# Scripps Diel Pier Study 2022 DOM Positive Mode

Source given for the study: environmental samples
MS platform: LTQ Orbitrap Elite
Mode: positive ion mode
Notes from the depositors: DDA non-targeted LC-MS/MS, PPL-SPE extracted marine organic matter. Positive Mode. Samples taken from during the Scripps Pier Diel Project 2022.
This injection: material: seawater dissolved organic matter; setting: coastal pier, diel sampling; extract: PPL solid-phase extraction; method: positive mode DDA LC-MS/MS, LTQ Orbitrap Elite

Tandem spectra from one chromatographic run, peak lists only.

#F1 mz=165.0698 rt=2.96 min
mz        rel_int
-------------------
119.085   0.01
123.080   0.01
137.059   0.01
137.096   0.02
141.065   0.01
147.080   0.01
165.069   1.00

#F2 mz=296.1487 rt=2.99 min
mz        rel_int
-------------------
74.023    0.05
149.096   0.23
160.075   0.07
162.102   0.12
165.091   0.41
190.123   0.06
191.106   0.29
192.101   0.18
208.133   0.19
222.112   0.09
223.132   0.16
232.097   0.07
232.133   0.11
234.111   0.08
236.091   0.07
236.128   0.06
238.107   0.42
250.108   0.15
250.143   1.00
251.109   0.07
251.145   0.13
254.138   0.14
264.121   0.08
269.115   0.05
278.100   0.35
278.138   0.16
278.177   0.11
279.099   0.10
279.134   0.18
280.118   0.07

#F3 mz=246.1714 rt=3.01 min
mz        rel_int
-------------------
85.028    1.00
187.096   0.99
218.081   0.61
218.119   0.42
228.103   0.42

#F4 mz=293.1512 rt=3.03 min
mz        rel_int
-------------------
233.094   0.01
233.128   0.01
247.108   0.01
247.147   0.01
248.127   0.01
249.124   0.01
258.113   0.01
261.122   0.02
265.085   0.01
265.122   0.01
275.104   0.03
275.138   0.19
276.121   0.01
293.150   1.00

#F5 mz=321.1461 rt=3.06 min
mz        rel_int
-------------------
178.109   0.01
245.127   0.01
259.108   0.01
261.126   0.01
271.107   0.07
275.102   0.01
275.142   0.01
276.122   0.01
277.154   0.06
279.134   0.01
289.118   0.05
303.098   0.02
303.133   0.20
303.168   0.01
304.117   0.01
321.144   1.00

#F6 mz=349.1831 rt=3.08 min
mz        rel_int
-------------------
317.148   0.01
331.129   0.01
331.165   0.01
349.181   1.00

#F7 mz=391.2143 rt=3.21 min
mz        rel_int
-------------------
60.050    0.11
123.863   0.11
130.070   0.11
132.066   0.15
135.041   0.11
187.978   0.11
230.914   0.12
236.221   0.10
236.874   0.12
247.824   0.11
266.115   0.13
311.184   0.34
331.124   0.24
347.159   0.17
359.122   0.39
359.159   0.12
365.674   0.12
373.101   0.12
373.138   1.00
373.177   0.53

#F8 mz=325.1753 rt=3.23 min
mz        rel_int
-------------------
87.975    0.02
106.893   0.02
125.862   0.02
160.108   0.02
188.796   0.02
191.081   0.04
219.002   0.02
279.130   0.03
293.113   0.03
301.008   0.02
307.129   0.05
307.166   0.05
310.153   0.06
325.177   1.00

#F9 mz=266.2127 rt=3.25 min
mz        rel_int
-------------------
154.122   0.12
155.125   0.01
180.138   0.09
181.141   0.01
198.148   0.16
199.152   0.02
221.130   0.01
231.150   0.01
234.112   0.01
235.108   0.01
239.103   0.01
248.091   0.01
248.127   0.01
248.200   0.06
249.090   0.01
249.126   0.02
249.159   0.02
249.204   0.01
266.211   1.00

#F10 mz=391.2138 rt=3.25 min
mz        rel_int
-------------------
53.024    0.10
68.043    0.10
78.991    0.10
87.895    0.10
96.891    0.10
98.969    0.10
206.084   0.11
211.059   0.10
262.907   0.12
300.108   0.29
329.150   0.16
331.126   0.23
331.161   0.10
341.112   0.19
345.106   0.10
345.146   0.28
346.127   0.15
347.158   0.18
359.120   0.43
363.156   0.16
373.136   1.00
373.178   0.59

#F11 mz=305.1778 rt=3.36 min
mz        rel_int
-------------------
99.079    0.22
127.135   0.12
243.158   0.19
245.091   0.34
245.127   0.22
259.105   0.22
273.085   0.13
273.123   0.50
277.121   0.20
287.101   0.25
287.138   1.00

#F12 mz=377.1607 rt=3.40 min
mz        rel_int
-------------------
61.974    0.17
95.036    0.20
97.868    0.17
111.078   0.22
137.906   0.21
188.123   0.21
209.886   0.18
310.015   0.21
333.181   0.32
345.109   0.26
345.142   0.75
349.141   0.23
351.339   0.20
359.124   0.36
359.161   1.00
359.200   0.29

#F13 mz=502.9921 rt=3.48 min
mz        rel_int
-------------------
55.911    0.68
82.064    0.41
93.048    0.39
118.009   0.39
122.014   0.37
126.058   0.62
140.012   0.40
153.953   0.41
205.898   0.41
233.733   0.39
301.721   0.38
328.188   0.97
330.189   0.37
345.131   0.73
346.133   0.38
439.809   0.43
441.466   0.64
485.200   1.00

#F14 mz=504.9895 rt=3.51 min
mz        rel_int
-------------------
58.959    0.15
65.930    0.13
65.959    0.14
65.985    0.12
76.920    0.18
78.056    0.14
79.990    0.14
93.956    0.14
161.060   0.17
163.956   0.17
164.211   0.13
165.055   0.15
178.085   0.16
183.789   0.16
185.046   0.16
216.069   0.15
235.107   0.17
338.159   1.00
350.906   0.15
359.686   0.15
364.141   0.18
382.149   0.30
465.803   0.15
487.209   0.41

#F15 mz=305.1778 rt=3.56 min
mz        rel_int
-------------------
99.080    0.16
205.098   0.33
243.159   0.19
245.093   0.23
245.129   0.27
259.109   0.24
259.146   0.25
263.105   0.27
273.122   0.80
277.122   0.33
287.105   0.58
287.140   1.00

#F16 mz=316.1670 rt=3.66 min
mz        rel_int
-------------------
176.106   0.04
272.201   0.03
316.167   1.00

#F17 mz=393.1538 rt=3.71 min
mz        rel_int
-------------------
104.075   0.07
164.831   0.08
166.086   0.19
177.182   0.11
235.180   0.41
240.121   0.08
253.191   0.17
259.082   1.00
288.952   0.08
317.150   0.09
319.132   0.10
319.166   0.14
325.189   0.09
326.981   0.08
333.107   0.13
333.146   0.20
349.174   0.15
361.140   0.44
361.179   0.13
375.157   0.41
375.192   0.20
375.229   0.28

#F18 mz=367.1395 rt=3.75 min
mz        rel_int
-------------------
322.138   1.00

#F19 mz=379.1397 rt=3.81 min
mz        rel_int
-------------------
98.001    0.03
100.931   0.02
112.991   0.02
130.983   0.03
148.123   0.03
165.068   0.02
165.127   0.03
197.024   0.02
233.098   0.02
266.069   0.03
283.101   0.02
287.100   0.03
319.124   0.07
347.123   0.12
347.160   0.60
361.102   0.04
361.138   0.10
361.178   0.17
364.113   0.03
379.144   1.00

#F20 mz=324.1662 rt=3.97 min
mz        rel_int
-------------------
250.127   0.01
306.208   0.01
306.244   0.01
324.165   1.00

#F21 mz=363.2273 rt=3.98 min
mz        rel_int
-------------------
103.865   0.01
125.990   0.01
195.048   0.01
291.799   0.01
299.104   0.01
303.133   0.01
331.128   0.02
331.164   0.01
345.145   0.02
345.180   0.01
345.215   0.04
363.232   1.00

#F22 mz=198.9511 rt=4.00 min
mz        rel_int
-------------------
165.069   0.01
169.064   0.03
170.955   0.03
174.046   0.01
175.053   0.01
179.049   0.02
187.054   0.08
189.070   0.01
193.064   0.12
198.949   1.00

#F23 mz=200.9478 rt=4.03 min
mz        rel_int
-------------------
172.953   0.03
176.062   0.04
177.070   0.27
189.070   0.01
191.086   0.01
195.080   0.07
200.948   1.00

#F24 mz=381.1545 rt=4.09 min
mz        rel_int
-------------------
126.091   0.04
189.092   0.05
201.128   0.04
215.107   0.05
243.081   0.05
243.103   0.05
243.137   0.05
246.186   0.09
259.133   0.05
271.135   0.05
274.108   0.05
275.128   0.08
288.121   0.05
289.119   0.08
293.115   0.05
299.128   0.05
303.128   0.07
307.131   0.06
316.117   0.30
317.115   0.27
321.145   0.10
331.094   0.14
331.130   0.07
335.162   0.16
336.148   0.05
345.137   0.06
348.146   0.08
349.102   0.07
349.142   0.46
349.179   0.14
362.197   0.05
363.156   0.31
363.197   0.22
363.233   0.05
364.142   0.06
381.158   1.00

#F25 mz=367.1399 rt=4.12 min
mz        rel_int
-------------------
175.111   0.10
182.154   0.20
187.112   0.07
205.086   0.10
215.107   0.14
219.101   0.09
231.101   0.07
243.101   0.07
248.119   0.07
250.180   0.07
251.106   0.11
261.113   0.12
271.101   0.07
279.136   0.07
285.114   0.10
289.112   0.13
293.116   0.10
293.155   0.07
297.112   0.07
303.097   0.12
303.126   0.20
304.160   0.09
307.131   0.24
307.164   0.10
317.112   0.11
317.151   0.13
321.137   0.16
321.184   0.11
322.140   0.10
323.162   0.12
335.124   0.90
335.162   0.27
339.162   0.10
349.138   0.37
349.183   0.29
367.135   1.00

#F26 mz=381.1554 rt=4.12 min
mz        rel_int
-------------------
173.094   0.24
175.074   0.21
177.091   0.18
179.070   0.19
182.082   0.27
182.857   0.14
217.085   0.15
231.099   0.20
243.101   0.18
257.117   0.22
259.133   0.20
287.103   0.13
289.144   0.24
299.126   0.28
301.069   0.29
303.129   0.26
304.117   0.26
307.128   0.26
313.104   0.19
316.116   0.71
317.117   0.97
321.110   0.19
321.144   0.24
327.124   0.22
331.092   0.39
331.126   0.21
335.161   0.53
337.125   0.21
345.140   0.30
349.102   0.33
349.140   1.00
349.176   0.18
363.110   0.20
363.156   0.68
363.198   0.48
369.375   0.14

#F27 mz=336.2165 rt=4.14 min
mz        rel_int
-------------------
204.123   0.03
276.125   0.01
276.197   0.01
290.141   0.01
300.196   0.01
304.119   0.01
318.143   0.01
318.172   0.01
318.207   0.01
336.218   1.00

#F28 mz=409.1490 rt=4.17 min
mz        rel_int
-------------------
51.058    0.03
131.143   0.04
147.080   0.04
159.079   0.06
165.090   0.04
175.075   0.14
186.956   0.06
196.044   0.03
209.080   0.03
235.923   0.03
239.043   0.03
262.052   0.04
311.161   0.03
311.367   0.03
321.087   0.06
331.126   0.06
331.167   0.04
335.161   0.05
349.141   0.09
349.179   0.08
363.151   0.13
365.077   0.04
368.407   0.04
373.125   0.06
373.169   0.04
375.254   0.04
377.138   0.14
377.173   0.14
381.175   0.07
391.141   0.20
391.192   0.21
409.153   1.00

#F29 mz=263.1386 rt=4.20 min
mz        rel_int
-------------------
152.070   0.03
231.149   0.03
263.139   1.00

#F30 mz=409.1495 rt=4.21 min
mz        rel_int
-------------------
68.011    0.06
68.988    0.05
70.023    0.04
94.888    0.04
105.069   0.10
123.873   0.05
137.964   0.05
159.819   0.04
175.075   0.48
177.054   0.09
177.090   0.05
186.955   0.05
221.078   0.05
223.112   0.05
239.107   0.05
253.121   0.07
261.126   0.05
271.132   0.05
287.903   0.05
289.178   0.05
317.299   0.05
327.875   0.05
331.125   0.05
335.162   0.10
345.136   0.09
349.138   0.17
359.124   0.10
363.153   0.13
377.136   0.14
377.175   0.18
377.211   0.06
381.212   0.07
391.149   0.21
391.193   0.19
409.152   1.00
